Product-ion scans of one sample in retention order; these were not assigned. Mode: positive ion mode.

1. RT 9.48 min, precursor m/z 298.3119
115.962 82
216.891 62
220.813 69
233.874 128
233.904 92
251.904 62
253.908 52
256.242 56
259.873 92
269.917 187
274.824 75
282.278 75
298.308 999

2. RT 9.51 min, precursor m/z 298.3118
86.022 45
115.965 57
199.227 48
203.891 72
233.908 83
237.227 116
251.910 69
253.916 42
256.860 54
258.909 51
275.904 60
282.266 66
298.308 999

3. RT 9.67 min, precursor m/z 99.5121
88.004 245
89.998 221
97.008 999
98.007 443

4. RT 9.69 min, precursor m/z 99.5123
88.005 803
89.948 186
97.010 999
98.007 558

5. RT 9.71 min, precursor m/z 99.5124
78.998 111
87.008 107
88.009 127
89.005 101
97.009 999
98.007 114

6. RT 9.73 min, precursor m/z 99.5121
88.004 181
97.009 999
98.005 335

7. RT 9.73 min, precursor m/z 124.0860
116.971 40
124.087 999

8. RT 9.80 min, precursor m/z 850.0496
292.295 127
312.981 127
342.924 109
503.944 124
526.776 99
563.959 113
578.140 99
680.799 95
766.511 113
807.997 999
808.998 155
810.017 131
812.761 102
850.047 208

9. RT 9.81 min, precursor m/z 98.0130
87.001 999

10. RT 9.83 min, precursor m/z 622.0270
243.939 169
268.999 165
276.195 195
287.954 190
295.852 152
299.306 127
393.965 144
476.011 144
477.814 148
557.984 152
590.033 148
619.363 284
620.381 309
622.029 999

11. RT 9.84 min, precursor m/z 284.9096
115.963 265
116.964 128
118.967 118
215.895 128
220.869 227
234.907 137
242.289 194
254.885 142
261.897 999
279.902 563
281.858 137
281.901 199
282.902 142
283.271 170

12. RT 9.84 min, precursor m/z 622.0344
113.100 85
184.881 61
241.107 68
254.926 105
284.854 58
290.924 68
314.206 68
475.990 68
478.000 70
583.627 61
619.055 66
619.370 221
620.367 61
622.025 999

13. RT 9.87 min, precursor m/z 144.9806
104.954 55
117.961 206
117.982 171
118.959 70
121.956 176
121.970 261
122.965 90
123.963 276
126.975 105
144.982 999

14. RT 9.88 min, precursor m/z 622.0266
80.947 68
115.075 60
126.056 70
190.889 60
239.060 60
298.884 66
330.921 60
346.799 81
393.954 81
455.968 62
524.703 68
619.407 116
620.353 95
622.034 999

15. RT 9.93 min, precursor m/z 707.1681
87.044 183
184.079 130
189.129 55
223.067 51
225.043 70
285.012 55
356.071 48
357.072 57
358.066 48
371.105 48
373.103 86
447.121 108
705.569 49
707.172 999

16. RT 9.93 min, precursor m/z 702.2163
87.042 281
184.070 465
223.064 759
285.006 368
299.061 999
355.066 839
356.064 281
357.067 323
359.031 337
371.098 846
429.088 302
445.122 305
698.446 357
698.960 416

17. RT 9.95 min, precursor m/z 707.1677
87.043 106
175.132 46
184.074 98
224.061 43
225.042 70
233.178 40
285.013 49
299.059 64
357.068 73
359.025 45
372.101 55
373.098 58
446.124 55
707.169 999

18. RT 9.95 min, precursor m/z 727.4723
81.030 72
87.045 153
182.974 43
184.075 198
229.140 47
263.829 44
373.101 44
675.482 55
704.504 52
720.975 53
724.689 67
724.991 460
725.499 339
727.471 999

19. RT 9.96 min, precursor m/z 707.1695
87.043 117
117.090 47
184.074 91
189.127 62
203.127 77
299.066 54
355.066 70
359.029 60
371.098 49
372.104 62
373.098 42
431.086 66
447.117 44
707.166 999

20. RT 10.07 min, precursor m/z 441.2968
82.945 87
143.000 98
162.907 98
171.013 109
184.060 83
192.912 75
195.043 94
216.921 90
283.060 102
335.807 90
400.922 83
416.991 72
439.091 106
441.293 999

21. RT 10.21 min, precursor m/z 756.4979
87.044 106
184.070 101
203.128 25
229.143 47
287.185 26
334.913 23
733.488 31
733.983 27
734.497 37
753.583 37
754.009 248
754.520 289
754.928 50
756.495 999

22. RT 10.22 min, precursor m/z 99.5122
83.050 186
88.004 559
90.000 296
97.008 999

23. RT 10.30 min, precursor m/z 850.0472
86.098 67
245.935 85
254.969 85
284.813 103
451.951 107
539.551 69
658.004 83
675.984 121
808.008 999
808.995 230
831.421 67
846.078 150
846.600 210
850.048 431

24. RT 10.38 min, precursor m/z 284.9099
116.973 129
137.927 133
164.997 133
205.206 141
215.888 133
220.873 149
235.899 168
238.879 231
249.911 129
261.898 999
262.894 137
263.886 176
279.904 212
281.902 247

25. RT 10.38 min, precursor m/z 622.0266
166.096 85
208.874 72
232.925 72
245.934 76
266.940 67
319.199 65
393.977 67
421.260 76
436.991 79
484.887 65
619.251 72
619.352 159
620.361 112
622.030 999

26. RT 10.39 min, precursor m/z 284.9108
115.962 198
185.881 131
192.876 169
210.883 245
228.892 219
240.881 143
242.283 253
245.882 156
251.911 245
261.897 999
262.895 316
279.900 223
283.161 282
283.255 240

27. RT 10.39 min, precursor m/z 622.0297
184.889 114
273.972 86
285.913 123
311.264 105
393.965 101
451.106 117
476.037 101
539.996 108
582.642 95
619.109 89
619.288 108
619.369 344
620.364 126
622.030 999

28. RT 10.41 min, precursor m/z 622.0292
125.992 53
203.959 55
290.932 55
331.955 71
346.833 53
393.952 55
443.790 53
537.640 57
573.365 69
619.117 96
619.371 719
620.366 184
620.435 64
622.030 999

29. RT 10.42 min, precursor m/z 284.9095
115.965 283
210.885 174
215.889 226
218.873 146
224.201 174
228.899 165
233.903 165
235.893 250
243.888 118
261.893 999
265.258 311
279.901 288
280.906 273
281.900 311

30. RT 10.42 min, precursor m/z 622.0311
205.993 97
284.819 264
285.814 90
331.947 90
359.760 94
413.974 107
486.665 97
540.002 97
555.646 100
619.107 190
619.305 104
619.371 468
620.368 110
622.023 999

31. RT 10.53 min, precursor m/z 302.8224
89.062 93
136.975 105
162.907 999
180.916 264
184.891 272
204.166 89
237.888 136
249.918 93
251.903 93
258.904 101
259.912 93
295.917 105
301.077 97
301.161 245

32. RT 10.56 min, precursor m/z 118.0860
76.934 45
94.939 18
118.085 999

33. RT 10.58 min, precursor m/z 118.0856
76.930 27
118.086 999

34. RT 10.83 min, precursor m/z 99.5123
87.008 157
88.004 172
89.000 86
97.011 999

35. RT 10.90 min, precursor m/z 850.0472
108.088 76
184.886 68
303.831 74
505.389 68
543.933 72
566.614 68
583.849 72
786.612 74
808.001 999
808.939 66
808.991 169
814.559 66
846.586 72
850.051 233

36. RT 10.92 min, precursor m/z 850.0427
185.007 69
269.820 57
317.939 62
385.004 59
543.960 83
564.974 59
655.969 61
675.982 175
695.984 83
808.004 999
809.017 87
815.029 64
847.598 119
850.051 334

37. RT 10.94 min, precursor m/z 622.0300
191.912 102
210.898 86
211.922 86
230.018 108
245.936 92
302.823 142
311.947 102
394.808 145
440.750 99
540.006 120
618.413 99
619.365 651
620.365 376
622.030 999

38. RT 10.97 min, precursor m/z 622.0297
101.098 83
117.966 96
229.919 99
274.938 115
284.751 102
427.877 99
477.993 93
537.622 83
540.001 91
573.357 144
619.369 751
619.427 125
620.378 307
622.030 999

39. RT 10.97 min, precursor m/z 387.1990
80.947 144
81.007 186
140.072 107
170.006 107
184.077 232
220.872 144
226.933 139
283.084 130
361.802 125
379.773 158
381.767 144
385.092 125
385.263 353
387.194 999

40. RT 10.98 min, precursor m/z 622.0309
177.115 83
269.939 91
309.945 81
391.969 88
458.690 71
487.010 64
540.008 110
546.636 71
573.356 74
618.409 118
619.359 523
619.440 108
620.369 142
622.030 999

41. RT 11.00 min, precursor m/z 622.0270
132.999 63
206.972 90
210.924 85
283.842 186
284.817 219
321.772 63
393.983 63
452.721 63
540.016 77
574.373 77
619.360 343
619.405 142
620.372 201
622.032 999

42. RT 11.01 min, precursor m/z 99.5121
79.000 397
88.007 999
97.012 984

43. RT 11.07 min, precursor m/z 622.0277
111.076 82
146.913 82
163.987 88
190.874 79
190.904 201
198.086 79
201.109 91
244.923 85
477.928 82
540.004 142
618.919 133
619.365 656
620.382 148
622.025 999

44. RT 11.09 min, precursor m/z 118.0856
76.932 49
104.939 22
118.085 999

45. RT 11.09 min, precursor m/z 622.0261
190.899 227
238.115 87
247.829 103
248.976 134
284.817 168
316.210 103
331.959 131
332.021 93
380.232 90
618.859 106
618.913 156
619.372 765
620.376 373
622.020 999

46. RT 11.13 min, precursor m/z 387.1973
80.951 116
126.129 125
145.961 121
182.894 143
183.994 125
190.900 116
215.888 112
310.809 125
317.890 134
341.187 251
342.771 148
348.723 152
385.257 582
387.200 999

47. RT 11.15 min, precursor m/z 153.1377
112.019 88
116.972 60
153.137 999

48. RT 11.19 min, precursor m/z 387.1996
118.083 121
162.908 217
184.979 125
217.078 150
235.898 116
342.773 116
344.769 135
366.801 135
384.982 236
385.171 125
385.209 290
385.260 734
385.299 116
387.200 999

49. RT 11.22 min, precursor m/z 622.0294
242.031 57
247.818 63
252.881 61
282.822 57
290.832 70
343.668 63
393.983 125
451.806 63
530.291 97
542.470 83
558.029 57
619.363 453
620.368 262
622.030 999

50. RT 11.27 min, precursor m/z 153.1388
125.083 87
127.116 87
153.137 999

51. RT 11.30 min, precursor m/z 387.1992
80.945 153
81.911 60
110.976 60
116.975 60
125.094 69
158.011 60
325.000 69
341.187 160
342.203 166
353.286 85
365.769 66
385.170 63
385.255 235
387.200 999

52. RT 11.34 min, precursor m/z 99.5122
78.999 431
83.991 655
88.004 448
89.002 482
97.009 999
98.007 310

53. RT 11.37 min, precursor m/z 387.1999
80.947 461
116.966 211
184.900 240
190.899 279
218.917 211
220.831 259
235.135 269
236.889 231
322.321 221
339.348 231
345.205 259
361.821 404
385.243 999
385.287 336

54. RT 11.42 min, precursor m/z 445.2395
90.975 129
115.966 63
160.911 74
163.069 66
184.888 208
205.046 66
233.158 104
275.121 85
319.002 68
399.238 63
400.731 85
433.693 96
443.351 63
445.242 999

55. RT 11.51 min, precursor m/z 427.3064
140.900 64
181.029 70
200.854 70
244.841 125
257.970 58
268.263 61
276.785 67
284.809 79
294.810 64
299.860 58
337.796 58
361.823 87
374.314 90
427.302 999

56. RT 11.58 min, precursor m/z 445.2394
80.949 224
82.943 65
172.102 83
172.932 60
184.892 116
230.018 60
236.018 63
254.830 75
260.828 63
278.824 70
399.238 216
443.271 86
443.344 181
445.241 999

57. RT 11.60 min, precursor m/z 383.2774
82.942 77
188.926 105
204.922 101
226.208 97
250.992 81
261.155 105
279.872 105
288.107 105
295.270 77
328.837 97
338.342 139
344.906 101
368.330 120
383.276 999

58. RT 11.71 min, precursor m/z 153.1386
110.913 76
119.058 74
153.138 999

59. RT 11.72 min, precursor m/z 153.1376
92.904 50
124.041 90
127.166 106
133.931 40
153.138 999

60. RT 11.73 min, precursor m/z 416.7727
80.948 999
83.023 153
107.973 163
159.038 143
160.907 203
223.019 148
248.909 134
278.886 134
326.969 178
360.013 119
369.216 129
371.169 139
383.258 124
415.224 381

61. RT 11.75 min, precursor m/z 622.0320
80.951 77
87.044 77
177.125 75
184.136 82
190.905 70
204.155 145
208.902 77
328.964 68
540.002 181
574.365 92
619.366 859
620.356 358
620.430 77
622.029 999

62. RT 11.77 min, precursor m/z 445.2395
80.947 127
81.073 65
98.023 65
107.966 119
208.897 127
234.945 65
275.884 68
303.055 95
321.238 108
350.978 81
399.217 92
400.724 84
443.327 176
445.240 999

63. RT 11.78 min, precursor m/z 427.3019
90.978 82
162.903 70
172.982 70
190.903 165
236.865 97
251.959 73
254.813 76
275.232 67
284.812 64
341.889 64
342.950 70
382.932 85
425.421 73
427.303 999

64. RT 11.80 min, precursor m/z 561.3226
80.946 58
162.019 54
190.915 54
282.281 71
310.268 58
343.962 66
400.734 54
411.268 98
457.265 112
487.307 83
521.000 58
559.383 756
559.523 203
561.324 999

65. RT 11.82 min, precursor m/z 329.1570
230.891 243
233.886 135
235.897 198
240.272 126
261.903 126
262.887 144
263.858 180
263.889 428
265.877 126
281.896 472
283.150 211
303.920 135
327.247 211
329.155 999

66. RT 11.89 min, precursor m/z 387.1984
80.946 73
117.980 77
216.932 164
218.854 73
229.139 113
260.955 80
261.221 146
316.970 84
321.868 87
321.975 69
323.006 84
341.197 142
385.255 853
387.198 999

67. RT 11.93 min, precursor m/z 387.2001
80.946 173
163.000 90
184.888 105
204.986 94
218.922 105
227.932 97
282.821 94
283.152 155
284.810 87
308.951 94
318.934 97
338.301 105
385.254 544
387.200 999

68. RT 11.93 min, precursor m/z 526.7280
80.946 120
188.909 104
189.914 96
190.903 999
196.863 148
199.916 104
208.912 168
216.927 120
244.837 100
318.768 120
342.786 136
488.828 140
524.326 232
524.827 212

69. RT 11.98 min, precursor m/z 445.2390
80.942 91
107.967 195
115.964 128
261.281 104
275.124 116
276.993 100
299.150 82
341.192 97
399.242 177
400.234 97
424.210 104
443.297 134
443.339 180
445.238 999

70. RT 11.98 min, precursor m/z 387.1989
80.947 137
97.101 40
184.890 60
216.973 71
218.917 48
305.311 54
339.331 46
341.187 79
342.195 58
351.044 44
366.955 58
385.252 433
385.304 98
387.201 999

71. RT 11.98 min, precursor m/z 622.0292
87.043 178
166.131 78
190.903 75
229.143 71
261.171 87
284.815 75
290.829 100
323.261 71
337.998 75
515.307 71
573.359 191
619.370 759
620.374 360
622.032 999

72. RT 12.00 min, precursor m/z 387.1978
82.943 79
107.963 73
161.967 79
182.894 99
216.919 152
256.072 93
286.853 96
341.167 79
341.198 93
342.776 76
375.808 79
385.257 215
385.295 251
387.198 999

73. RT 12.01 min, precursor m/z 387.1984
80.946 349
146.055 78
181.012 103
184.886 75
191.075 73
209.128 89
333.149 78
339.337 78
341.197 159
344.994 75
385.208 106
385.258 500
385.375 109
387.195 999

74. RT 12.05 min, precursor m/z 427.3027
90.975 74
112.037 77
140.904 77
190.890 80
226.899 86
244.875 145
256.819 126
331.701 130
373.814 77
380.810 80
424.438 105
425.210 114
425.446 105
427.304 999

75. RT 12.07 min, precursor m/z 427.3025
90.973 82
140.072 60
164.015 47
190.900 71
258.946 51
261.069 46
277.798 46
310.840 46
379.806 46
381.456 60
381.823 51
424.454 60
425.219 91
427.303 999

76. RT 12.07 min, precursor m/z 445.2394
107.960 72
116.997 62
138.908 65
242.276 62
290.965 53
390.714 82
397.001 62
399.213 62
401.241 62
401.786 55
403.753 62
443.152 79
443.339 146
445.245 999

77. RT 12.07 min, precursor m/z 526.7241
90.974 96
171.058 120
190.902 999
198.864 124
208.913 265
288.844 100
400.712 104
490.103 96
506.980 96
507.531 128
509.400 108
523.927 124
524.315 193
524.823 349

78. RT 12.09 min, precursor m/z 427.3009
80.949 47
118.973 49
121.042 43
140.982 52
145.082 50
163.902 43
201.080 54
213.007 54
228.877 56
250.963 56
286.991 56
378.889 92
380.825 45
427.305 999

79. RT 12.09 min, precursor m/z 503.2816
80.948 104
181.870 67
196.071 72
196.100 99
243.849 88
247.250 91
300.814 109
354.237 72
378.962 75
399.242 104
457.282 141
458.277 83
460.943 69
503.285 999

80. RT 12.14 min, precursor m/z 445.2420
80.947 50
82.944 48
107.967 134
162.904 52
216.923 59
275.908 48
324.796 67
341.025 54
371.128 59
384.890 84
425.115 65
443.224 50
443.329 261
445.238 999

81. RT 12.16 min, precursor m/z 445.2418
173.073 50
181.025 48
216.922 85
251.019 51
269.003 57
271.793 57
276.123 44
278.988 46
307.188 42
324.287 44
399.237 103
443.261 89
443.331 181
445.243 999

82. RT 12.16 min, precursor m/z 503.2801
80.946 82
117.960 59
138.910 59
174.072 57
206.893 97
208.895 63
216.919 90
226.919 63
240.957 59
353.027 76
411.280 61
501.269 80
501.338 115
503.279 999

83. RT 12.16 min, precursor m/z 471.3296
80.949 81
115.076 70
177.021 48
190.900 77
208.911 116
233.900 59
244.803 50
266.801 44
314.774 42
342.780 79
425.855 72
468.482 48
468.817 52
471.332 999

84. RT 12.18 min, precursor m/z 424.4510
90.979 26
132.967 26
140.972 22
149.879 26
191.031 30
200.204 57
206.889 23
256.264 29
284.819 32
356.810 22
361.215 22
362.113 33
397.691 31
424.454 999

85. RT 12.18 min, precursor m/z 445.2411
80.943 94
82.947 77
184.887 80
191.109 62
216.924 82
218.912 67
284.809 75
291.785 70
316.030 72
353.231 82
399.243 92
443.295 318
443.334 328
445.241 999

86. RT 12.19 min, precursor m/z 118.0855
116.971 197
117.065 30
117.959 214
118.086 999

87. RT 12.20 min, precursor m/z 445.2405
176.042 51
177.085 65
216.923 73
217.076 69
218.925 53
226.951 55
228.009 59
240.868 75
274.893 51
395.968 51
399.231 85
443.295 77
443.339 176
445.242 999

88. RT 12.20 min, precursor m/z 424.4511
80.947 66
87.044 24
90.978 44
143.958 21
195.021 22
200.202 91
205.026 26
235.003 24
243.844 21
254.828 35
256.270 21
401.017 26
401.989 21
424.449 999

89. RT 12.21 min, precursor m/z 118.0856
94.942 55
118.087 999

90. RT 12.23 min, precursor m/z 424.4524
90.974 37
172.172 46
200.195 40
218.846 30
254.791 35
254.825 33
256.790 30
256.827 79
267.145 33
383.005 42
383.185 30
402.981 30
422.357 34
424.449 999

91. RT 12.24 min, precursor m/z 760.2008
223.062 205
225.045 257
285.003 269
299.061 525
355.070 549
371.101 999
372.102 320
373.089 284
445.120 224
756.491 501
756.991 520
757.491 370
758.006 219
760.199 364

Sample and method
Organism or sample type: Mus musculus
Mass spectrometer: Bruker impact HD (Q-TOF)
Time: embryonic day 17.5
Title: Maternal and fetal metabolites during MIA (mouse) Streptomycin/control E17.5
